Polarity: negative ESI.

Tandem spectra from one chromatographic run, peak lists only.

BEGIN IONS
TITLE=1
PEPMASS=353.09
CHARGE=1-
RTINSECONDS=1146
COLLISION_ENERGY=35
178.95 5
190.95 100
192.07 6
249.00 1
END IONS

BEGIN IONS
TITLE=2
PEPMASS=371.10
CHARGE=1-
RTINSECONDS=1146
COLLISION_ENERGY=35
162.97 7
235.96 2
286.83 3
312.93 1
324.95 100
326.09 4
334.75 1
END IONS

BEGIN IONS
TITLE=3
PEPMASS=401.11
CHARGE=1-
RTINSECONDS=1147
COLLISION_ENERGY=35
192.98 9
220.15 2
221.01 5
239.05 11
240.12 1
325.02 1
332.87 2
354.94 100
356.01 6
END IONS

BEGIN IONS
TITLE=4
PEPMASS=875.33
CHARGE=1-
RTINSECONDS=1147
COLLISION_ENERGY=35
524.76 2
547.00 2
625.70 5
668.06 10
710.13 18
727.79 100
827.18 2
828.14 10
828.88 73
END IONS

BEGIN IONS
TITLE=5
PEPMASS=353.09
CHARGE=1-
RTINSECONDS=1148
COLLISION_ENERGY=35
172.96 1
179.01 4
190.97 100
192.05 6
END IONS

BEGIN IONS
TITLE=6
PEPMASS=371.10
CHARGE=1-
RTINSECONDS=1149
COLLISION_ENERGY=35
162.96 8
235.94 1
286.77 2
324.96 100
326.06 3
326.87 1
END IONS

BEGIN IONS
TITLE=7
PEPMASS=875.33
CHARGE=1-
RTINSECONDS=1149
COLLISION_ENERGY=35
547.28 1
625.90 4
668.07 10
709.89 18
727.84 100
728.76 1
827.05 1
828.27 17
828.91 62
END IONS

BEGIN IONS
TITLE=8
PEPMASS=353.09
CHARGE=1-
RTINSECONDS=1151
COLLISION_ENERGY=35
178.98 5
190.98 100
192.09 8
249.08 1
END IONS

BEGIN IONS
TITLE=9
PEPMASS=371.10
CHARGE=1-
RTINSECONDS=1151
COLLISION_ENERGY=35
163.04 8
235.86 1
324.99 100
325.98 3
326.95 2
END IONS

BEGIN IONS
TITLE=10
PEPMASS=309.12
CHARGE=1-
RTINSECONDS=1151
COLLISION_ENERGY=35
101.04 3
113.02 4
119.01 2
143.06 3
146.91 1
161.04 17
178.88 5
190.78 3
202.79 2
207.02 69
207.93 4
239.91 1
262.87 100
264.02 9
264.99 2
290.69 1
END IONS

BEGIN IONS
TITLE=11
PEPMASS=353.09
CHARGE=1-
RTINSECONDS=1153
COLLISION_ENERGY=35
179.08 5
191.00 100
192.01 7
249.07 1
END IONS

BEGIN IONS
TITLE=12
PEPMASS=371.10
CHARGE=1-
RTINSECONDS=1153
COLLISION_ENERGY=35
162.97 7
324.96 100
325.95 2
326.82 1
END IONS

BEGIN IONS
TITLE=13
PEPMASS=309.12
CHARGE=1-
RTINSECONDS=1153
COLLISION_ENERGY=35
100.99 5
112.92 4
119.07 2
134.95 1
142.97 3
147.04 1
161.01 20
178.91 6
190.87 3
207.02 60
207.96 2
262.80 100
263.97 5
265.88 2
END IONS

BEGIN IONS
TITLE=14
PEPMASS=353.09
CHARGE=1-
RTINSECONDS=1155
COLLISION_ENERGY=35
179.02 4
190.98 100
192.10 8
248.95 1
END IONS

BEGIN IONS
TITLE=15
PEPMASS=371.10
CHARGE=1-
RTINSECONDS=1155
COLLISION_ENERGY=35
162.96 8
324.97 100
326.13 2
END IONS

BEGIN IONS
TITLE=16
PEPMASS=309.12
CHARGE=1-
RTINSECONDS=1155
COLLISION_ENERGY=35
101.02 5
112.96 5
116.97 3
118.97 2
143.02 4
146.49 1
160.93 25
174.86 1
178.98 6
190.81 3
203.00 1
206.97 91
208.00 6
241.30 1
262.28 15
262.88 100
263.95 8
264.87 1
265.99 3
294.09 1
END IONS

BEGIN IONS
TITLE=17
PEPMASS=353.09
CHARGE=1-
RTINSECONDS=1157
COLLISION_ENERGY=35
173.10 1
178.94 4
190.94 100
191.89 8
248.97 2
END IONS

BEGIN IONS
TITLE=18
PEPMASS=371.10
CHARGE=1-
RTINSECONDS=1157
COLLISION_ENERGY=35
162.97 9
324.96 100
326.00 1
326.97 1
END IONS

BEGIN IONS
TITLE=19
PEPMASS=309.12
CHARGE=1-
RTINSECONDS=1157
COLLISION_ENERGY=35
101.04 3
112.92 3
119.01 2
143.00 3
161.03 24
178.91 5
190.88 2
206.93 72
207.99 3
240.93 1
241.71 1
262.88 100
263.96 6
264.87 2
266.00 3
END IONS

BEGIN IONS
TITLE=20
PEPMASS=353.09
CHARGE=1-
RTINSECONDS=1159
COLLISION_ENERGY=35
173.02 1
179.03 4
191.01 100
192.08 8
249.07 1
END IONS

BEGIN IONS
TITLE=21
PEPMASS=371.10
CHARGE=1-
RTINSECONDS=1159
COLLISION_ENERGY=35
162.92 9
286.74 1
324.95 100
326.04 2
326.92 1
END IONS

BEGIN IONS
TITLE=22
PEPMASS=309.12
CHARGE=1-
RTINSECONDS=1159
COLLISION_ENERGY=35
101.00 4
112.92 3
118.98 4
142.90 2
147.11 1
160.91 19
178.88 3
179.92 1
191.03 2
202.67 1
206.93 67
208.08 4
218.98 1
240.94 1
262.88 100
263.92 6
264.98 2
265.98 3
END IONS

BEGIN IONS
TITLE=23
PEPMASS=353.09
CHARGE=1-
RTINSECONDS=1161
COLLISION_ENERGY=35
178.97 4
190.96 100
191.96 6
248.98 1
END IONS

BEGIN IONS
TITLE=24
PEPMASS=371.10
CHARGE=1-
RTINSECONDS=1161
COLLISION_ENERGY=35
163.09 9
164.06 1
209.02 1
235.88 1
286.78 2
324.95 100
326.01 3
326.90 1
335.16 1
END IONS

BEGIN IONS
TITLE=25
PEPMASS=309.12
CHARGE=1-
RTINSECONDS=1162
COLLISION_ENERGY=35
100.99 3
112.92 6
119.08 1
134.89 1
142.82 2
160.94 21
178.99 7
179.98 2
190.91 2
207.02 85
208.01 4
209.10 2
218.97 3
240.80 2
241.87 2
249.00 2
249.91 1
262.81 100
263.86 9
264.87 5
265.85 4
281.46 1
290.87 4
END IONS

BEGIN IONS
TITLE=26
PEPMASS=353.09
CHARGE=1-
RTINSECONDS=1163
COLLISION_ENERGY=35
179.13 4
191.03 100
192.02 9
END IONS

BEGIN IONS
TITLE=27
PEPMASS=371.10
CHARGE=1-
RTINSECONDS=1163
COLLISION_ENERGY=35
163.02 9
189.94 1
191.12 1
208.98 1
235.79 1
286.85 5
312.49 1
323.74 1
324.93 100
325.91 5
326.82 4
327.93 1
335.03 3
END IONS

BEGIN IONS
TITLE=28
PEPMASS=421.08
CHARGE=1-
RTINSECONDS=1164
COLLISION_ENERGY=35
351.06 2
375.07 100
375.99 10
END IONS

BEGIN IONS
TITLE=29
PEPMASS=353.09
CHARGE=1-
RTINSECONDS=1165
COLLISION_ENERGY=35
178.98 4
190.96 100
191.99 7
END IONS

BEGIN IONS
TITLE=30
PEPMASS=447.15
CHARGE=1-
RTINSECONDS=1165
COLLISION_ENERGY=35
387.12 7
388.27 2
401.00 100
402.03 20
409.07 3
END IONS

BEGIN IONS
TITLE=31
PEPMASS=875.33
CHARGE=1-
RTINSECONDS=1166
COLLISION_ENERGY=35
524.83 2
625.85 5
668.14 10
710.02 25
727.84 100
728.67 2
809.65 1
810.56 2
828.65 95
829.57 1
END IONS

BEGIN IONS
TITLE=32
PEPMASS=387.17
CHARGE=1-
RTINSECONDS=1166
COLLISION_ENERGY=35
112.96 2
118.94 2
143.07 2
149.16 1
161.05 2
163.05 100
164.19 12
178.97 1
207.06 2
209.12 2
225.00 4
321.04 1
325.08 1
341.05 4
343.12 2
353.09 1
369.15 23
370.13 5
END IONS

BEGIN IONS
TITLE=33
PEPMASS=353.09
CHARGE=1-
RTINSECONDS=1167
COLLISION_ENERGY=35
179.06 4
191.00 100
192.07 7
END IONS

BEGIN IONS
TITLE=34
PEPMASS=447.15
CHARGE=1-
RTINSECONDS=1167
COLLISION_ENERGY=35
387.10 7
388.06 1
401.04 100
402.02 14
409.06 4
END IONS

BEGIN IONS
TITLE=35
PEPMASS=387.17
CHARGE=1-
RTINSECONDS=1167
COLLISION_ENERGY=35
112.97 1
118.95 2
147.02 2
161.06 2
163.04 100
164.06 11
206.95 3
209.09 2
224.99 3
341.08 2
342.01 1
343.02 1
369.17 21
370.15 6
END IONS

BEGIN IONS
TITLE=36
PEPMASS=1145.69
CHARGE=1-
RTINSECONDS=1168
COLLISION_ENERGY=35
631.26 5
644.02 4
726.99 3
742.13 3
753.87 4
757.07 7
857.23 15
892.70 3
902.07 7
916.26 5
931.52 3
961.85 6
982.24 8
992.15 7
998.63 5
1007.69 5
1034.86 4
1041.12 100
1071.57 5
1078.63 2
1081.41 20
1097.12 4
1098.10 3
1098.92 33
1100.32 9
1103.57 3
1104.41 4
1106.47 2
1108.41 4
1111.92 2
1125.17 8
1126.27 6
1127.63 8
END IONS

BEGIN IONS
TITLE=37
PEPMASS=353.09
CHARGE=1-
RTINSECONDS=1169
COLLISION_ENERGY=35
179.04 4
190.94 100
192.03 7
END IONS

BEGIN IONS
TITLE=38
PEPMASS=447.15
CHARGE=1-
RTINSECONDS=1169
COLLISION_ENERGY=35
387.10 4
401.06 100
402.17 15
409.12 3
END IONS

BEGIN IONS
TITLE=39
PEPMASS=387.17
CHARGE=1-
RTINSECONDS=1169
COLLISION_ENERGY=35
112.98 2
118.91 2
142.87 2
163.03 100
163.98 14
165.21 2
206.98 5
209.16 3
225.01 3
341.15 1
369.08 31
369.98 6
END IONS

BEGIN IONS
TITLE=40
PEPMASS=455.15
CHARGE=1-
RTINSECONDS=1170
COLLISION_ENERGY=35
223.14 1
292.99 1
341.05 1
367.12 1
374.24 2
375.15 2
387.10 58
388.18 12
409.10 100
410.08 19
END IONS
